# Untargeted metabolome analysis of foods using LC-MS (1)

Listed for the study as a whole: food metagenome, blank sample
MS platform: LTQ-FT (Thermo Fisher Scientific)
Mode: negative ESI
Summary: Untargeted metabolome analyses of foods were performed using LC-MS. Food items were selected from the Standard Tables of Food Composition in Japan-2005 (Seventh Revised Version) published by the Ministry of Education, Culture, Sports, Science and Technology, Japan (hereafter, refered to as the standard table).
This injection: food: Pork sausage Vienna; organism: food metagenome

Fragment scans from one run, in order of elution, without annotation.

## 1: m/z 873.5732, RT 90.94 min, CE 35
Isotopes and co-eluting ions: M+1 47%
strong (>30%): 437.282 436.388
medium (5-30%): 830.097 814.414
weak (<5%): 836.467 822.878 790.402 784.352 700.367 697.473 497.428

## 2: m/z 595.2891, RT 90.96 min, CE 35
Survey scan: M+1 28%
strong (>30%): 315.143 279.208 241.093
medium (5-30%): 580.214 576.920 551.278 550.410 523.534 521.331 415.323 333.215 223.106
weak (<5%): 565.253 559.394 558.762 546.515 541.207 514.403 475.113 449.941 421.472 267.259 261.160 258.913 233.174

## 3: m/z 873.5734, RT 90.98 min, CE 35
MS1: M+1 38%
strong (>30%): 437.429 436.408
medium (5-30%): 857.004 840.100 815.745 814.701 800.600 790.140 787.020 773.527 742.560 740.504 393.031 311.248
weak (<5%): 838.866 770.751 593.322 578.315 349.950 261.878

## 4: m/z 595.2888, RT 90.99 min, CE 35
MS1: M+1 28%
strong (>30%): 315.122 279.218
medium (5-30%): 577.616 551.422 534.458 333.118 241.035 223.000
weak (<5%): 579.414 576.306 550.392 549.315 532.405 505.420 496.092 449.339 436.392 412.431 349.254 275.010 259.024

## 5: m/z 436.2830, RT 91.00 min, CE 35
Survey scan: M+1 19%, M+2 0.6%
strong (>30%): 376.352 197.016 195.998
medium (5-30%): 377.378 375.371 240.242 239.262 198.131 139.997
weak (<5%): 394.454 153.032

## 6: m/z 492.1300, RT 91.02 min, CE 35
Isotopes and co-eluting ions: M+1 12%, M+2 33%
strong (>30%): 456.280 454.249
medium (5-30%): 455.184

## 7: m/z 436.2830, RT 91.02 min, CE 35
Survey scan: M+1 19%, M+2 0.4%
strong (>30%): 376.315 197.053 195.995
medium (5-30%): 394.295 377.321 375.428 239.246 198.077 139.997
weak (<5%): 152.986

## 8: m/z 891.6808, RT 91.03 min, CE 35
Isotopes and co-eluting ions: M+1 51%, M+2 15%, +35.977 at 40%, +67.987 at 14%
strong (>30%): 873.800 853.419 845.000 760.227 518.502 309.268
medium (5-30%): 747.773 702.699 697.321 607.104 473.492 455.323

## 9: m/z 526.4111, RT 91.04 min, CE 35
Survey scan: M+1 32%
strong (>30%): 509.490 507.856 490.078 480.426 472.131 466.544 407.499 337.355
medium (5-30%): 487.787 482.287 470.504 458.278 454.489 411.651 403.106 396.112 375.171 360.338 358.413 309.063 286.068 272.774 252.200 249.085 204.855
weak (<5%): 488.446 463.222 448.063 270.200 229.919 202.928 187.037 164.963

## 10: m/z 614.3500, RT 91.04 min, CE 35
strong (>30%): 554.349

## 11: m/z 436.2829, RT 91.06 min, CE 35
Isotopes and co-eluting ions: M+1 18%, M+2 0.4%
strong (>30%): 375.266 196.021
medium (5-30%): 139.998
weak (<5%): 393.478 153.013

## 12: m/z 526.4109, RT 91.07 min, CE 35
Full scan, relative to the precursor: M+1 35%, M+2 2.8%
strong (>30%): 509.535 508.277 490.290 469.925 466.507 288.189 279.349
medium (5-30%): 512.416 511.121 488.401 487.782 482.407 480.112 472.179 450.144 449.396 448.198 443.152 439.295 424.358 358.210 334.076 329.348 304.246 283.901 253.978 250.230 243.112 240.781 240.133 231.063 225.999
weak (<5%): 473.456 379.237 286.228 153.113

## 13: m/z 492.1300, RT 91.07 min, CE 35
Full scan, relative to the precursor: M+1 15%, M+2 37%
strong (>30%): 456.225 455.303 454.194
weak (<5%): 457.170

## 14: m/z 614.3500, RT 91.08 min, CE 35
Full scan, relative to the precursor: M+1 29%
strong (>30%): 554.332

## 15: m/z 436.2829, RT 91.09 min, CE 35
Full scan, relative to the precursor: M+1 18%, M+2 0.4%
strong (>30%): 376.325 197.025 196.007
medium (5-30%): 377.342 375.425 239.265 198.063 139.969
weak (<5%): 403.082 393.827

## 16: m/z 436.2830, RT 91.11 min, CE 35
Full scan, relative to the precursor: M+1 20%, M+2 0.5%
strong (>30%): 375.308 196.022
medium (5-30%): 239.182 139.982
weak (<5%): 393.364

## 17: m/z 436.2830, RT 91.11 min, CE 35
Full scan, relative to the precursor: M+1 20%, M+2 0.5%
strong (>30%): 375.295 195.993
medium (5-30%): 376.396 239.234 197.100 140.004
weak (<5%): 393.331 152.983

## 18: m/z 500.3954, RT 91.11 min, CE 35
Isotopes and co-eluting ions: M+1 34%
strong (>30%): 483.145 482.236 464.309 454.078 311.339 303.347
medium (5-30%): 485.230 470.932 457.180 455.735 357.011 317.971 273.940 265.978 259.907 257.867 256.992 217.990
weak (<5%): 466.484 462.380 459.523 456.500 445.732 442.378 409.293 304.912 297.306 188.087 158.163

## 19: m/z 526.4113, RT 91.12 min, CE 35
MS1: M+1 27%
strong (>30%): 509.489 508.513 490.134 488.048 482.454 466.543 455.263 446.303 443.004 229.910 153.149
medium (5-30%): 512.357 511.212 480.452 465.309 450.489 442.402 439.201 435.010 428.227 425.480 392.229 382.701 357.339 356.412 325.855 314.245 303.001 286.109 279.344 250.015 248.155 200.020 195.838 183.170 179.873

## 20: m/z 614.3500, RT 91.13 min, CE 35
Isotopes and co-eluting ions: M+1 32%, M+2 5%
strong (>30%): 554.361

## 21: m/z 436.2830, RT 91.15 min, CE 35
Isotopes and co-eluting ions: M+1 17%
strong (>30%): 375.282 196.108
medium (5-30%): 239.229 139.989
weak (<5%): 393.378 152.990

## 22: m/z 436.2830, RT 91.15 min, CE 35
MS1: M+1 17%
strong (>30%): 375.297 195.991
medium (5-30%): 376.391 240.268 239.297 197.034 152.923 140.037
weak (<5%): 419.235 377.459

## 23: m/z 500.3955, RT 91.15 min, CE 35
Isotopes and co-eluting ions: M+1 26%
strong (>30%): 464.332 454.338 303.324
medium (5-30%): 486.290 483.359 482.494 481.504 465.051 456.557 453.306 443.237 441.475 440.233 427.100 359.197 333.297 258.080 256.932 202.909 187.939
weak (<5%): 485.322 458.380 446.288 383.187 338.380 309.026 298.854 229.121 197.010 164.955 143.822

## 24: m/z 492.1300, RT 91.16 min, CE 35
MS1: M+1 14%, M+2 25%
strong (>30%): 456.243 454.228
medium (5-30%): 455.261
weak (<5%): 456.987

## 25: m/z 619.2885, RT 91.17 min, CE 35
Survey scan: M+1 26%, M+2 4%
strong (>30%): 316.088 315.081 304.223 241.036 223.036
medium (5-30%): 439.360 334.271 333.142 317.171 305.319 303.272 259.123 242.008 224.034
weak (<5%): 576.597 575.239 528.414 445.412 334.944 243.130

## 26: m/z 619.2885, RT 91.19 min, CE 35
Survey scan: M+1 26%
strong (>30%): 315.072 303.264 241.069
medium (5-30%): 333.113 316.171 304.274 259.209 222.995

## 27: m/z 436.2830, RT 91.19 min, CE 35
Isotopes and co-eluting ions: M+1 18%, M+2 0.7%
strong (>30%): 375.280 196.004
medium (5-30%): 376.377 239.266 140.057
weak (<5%): 393.251 240.289 196.987 152.937

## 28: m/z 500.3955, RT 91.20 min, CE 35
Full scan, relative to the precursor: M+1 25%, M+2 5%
strong (>30%): 483.281 454.244 311.371 303.267
medium (5-30%): 482.137 471.103 470.041 463.817 459.135 455.991 442.423 441.086 428.356 427.359 415.398 383.015 376.289 340.307 317.229 299.132 285.153 273.853 261.988 213.858 187.932
weak (<5%): 497.478 485.491 481.323 472.311 462.317 349.409 329.962 259.227 255.065 220.046 213.066

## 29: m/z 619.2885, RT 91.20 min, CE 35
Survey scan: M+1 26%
strong (>30%): 316.219 315.204 304.320 241.101 223.048
medium (5-30%): 334.234 333.148 317.124 305.375 303.204 260.272 242.102 224.079
weak (<5%): 606.304 603.334 589.213 479.126 441.380 439.460 335.186 225.013

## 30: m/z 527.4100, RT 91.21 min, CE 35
strong (>30%): 509.402 483.399 467.445 338.125
medium (5-30%): 512.444 510.213 503.536 499.415 492.259 491.204 489.694 488.983 481.521 459.496 455.516 443.132 367.395 343.219 322.112 309.269 288.061 280.011 273.012 259.091 230.042
weak (<5%): 511.222 463.432 456.479 451.106 428.393 407.382 285.835 280.751 245.017

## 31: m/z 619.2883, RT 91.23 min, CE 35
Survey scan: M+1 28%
strong (>30%): 315.068 303.278 241.143
medium (5-30%): 333.071 316.117 304.352 259.277 223.070
weak (<5%): 439.410 334.195 242.068

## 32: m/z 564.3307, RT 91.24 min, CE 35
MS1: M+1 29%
strong (>30%): 504.427

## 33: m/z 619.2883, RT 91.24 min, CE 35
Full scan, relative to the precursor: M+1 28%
strong (>30%): 316.123 315.100 304.308 241.050
medium (5-30%): 603.454 567.160 334.324 333.182 317.112 305.369 303.289 259.309 242.002 225.231 223.976 223.030
weak (<5%): 611.476 602.792 591.923 529.496 269.131 242.940

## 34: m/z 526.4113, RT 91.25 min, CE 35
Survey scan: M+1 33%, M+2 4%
strong (>30%): 509.361 403.282 337.219
medium (5-30%): 513.381 512.435 510.376 492.220 491.297 489.214 485.320 484.094 483.128 481.224 473.029 471.274 469.542 467.267 461.073 456.913 451.368 443.101 423.188 417.270 407.339 398.428 385.429 382.789 299.345 281.117 275.114 272.160 239.043
weak (<5%): 465.290 250.144 244.913 203.011

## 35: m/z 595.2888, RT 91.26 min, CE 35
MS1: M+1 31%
strong (>30%): 315.069 279.211 241.045
medium (5-30%): 577.546 551.478 415.050 333.123 315.984 280.201 222.979
weak (<5%): 560.555 520.096 500.459 242.087 224.000

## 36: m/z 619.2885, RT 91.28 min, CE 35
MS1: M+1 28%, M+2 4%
strong (>30%): 315.077 303.363 241.013 222.966
medium (5-30%): 333.160 316.082 304.359 259.191
weak (<5%): 439.398 334.180

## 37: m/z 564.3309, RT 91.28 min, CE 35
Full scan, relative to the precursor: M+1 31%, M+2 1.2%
strong (>30%): 504.341

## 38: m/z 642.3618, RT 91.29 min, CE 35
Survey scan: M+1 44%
strong (>30%): 480.380
medium (5-30%): 283.264
weak (<5%): 552.469 522.509

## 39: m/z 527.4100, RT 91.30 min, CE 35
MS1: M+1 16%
strong (>30%): 509.273
medium (5-30%): 510.273 492.144 491.361 490.491 484.139 483.229 469.354 467.507 463.185 443.120 384.067 376.211 351.156 338.397 288.187 215.088 188.894
weak (<5%): 513.382 512.324 489.559 485.372 473.519 459.443 441.518 432.259 387.435 340.929 337.265 330.723 323.222 281.321 271.145 239.211 231.046 227.037

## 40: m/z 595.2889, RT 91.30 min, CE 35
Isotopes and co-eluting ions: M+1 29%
strong (>30%): 315.102 279.259 240.985
medium (5-30%): 577.495 552.275 551.292 333.152 316.128 241.942 223.069
weak (<5%): 578.663 524.346 314.022 259.006 223.862
